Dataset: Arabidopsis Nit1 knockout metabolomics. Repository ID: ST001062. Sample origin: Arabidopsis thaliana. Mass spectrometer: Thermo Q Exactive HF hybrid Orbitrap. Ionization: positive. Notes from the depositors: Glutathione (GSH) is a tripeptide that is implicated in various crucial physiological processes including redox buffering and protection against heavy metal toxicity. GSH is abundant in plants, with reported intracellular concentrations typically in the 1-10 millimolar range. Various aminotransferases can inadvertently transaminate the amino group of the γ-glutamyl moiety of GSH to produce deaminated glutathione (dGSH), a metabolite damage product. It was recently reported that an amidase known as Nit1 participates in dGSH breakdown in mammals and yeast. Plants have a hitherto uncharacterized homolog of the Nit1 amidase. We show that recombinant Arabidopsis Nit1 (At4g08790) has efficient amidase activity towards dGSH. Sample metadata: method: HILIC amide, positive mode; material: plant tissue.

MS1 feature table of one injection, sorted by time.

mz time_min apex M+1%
162.037 2.40 1.0e6 -
350.124 2.40 8.0e5 26
122.097 2.40 7.2e5 -
320.113 2.40 6.7e5 -
139.076 2.40 5.5e5 -
168.184 2.40 5.1e5 -
205.123 2.41 8.4e5 -
402.213 2.41 5.2e5 -
310.165 2.41 8.2e5 -
367.098 2.42 5.7e5 -
183.065 2.43 4.6e6 8
354.134 2.43 8.9e5 -
188.092 2.43 8.7e5 -
189.058 2.43 7.5e5 -
336.202 2.43 5.8e5 -
283.121 2.43 5.2e5 -
316.139 2.45 1.4e6 15
257.102 2.45 1.2e6 -
147.044 2.45 8.5e5 -
464.213 2.45 8.1e5 -
132.102 2.45 7.3e5 -
111.092 2.45 6.9e5 -
155.070 2.45 6.3e5 -
254.160 2.46 3.6e6 12
237.134 2.46 1.1e6 12
127.039 2.47 9.3e5 -
191.143 2.47 4.0e6 13
133.101 2.47 1.8e6 12
97.029 2.47 1.7e6 -
145.050 2.47 1.6e6 -
137.096 2.47 1.6e6 5
85.029 2.47 9.9e5 -
163.060 2.47 8.6e5 -
330.104 2.47 7.4e5 -
117.037 2.47 7.2e5 -
149.137 2.48 1.8e6 -
266.160 2.48 1.1e6 -
151.140 2.48 8.1e5 -
88.076 2.51 2.6e6 -
101.060 2.51 7.9e5 -
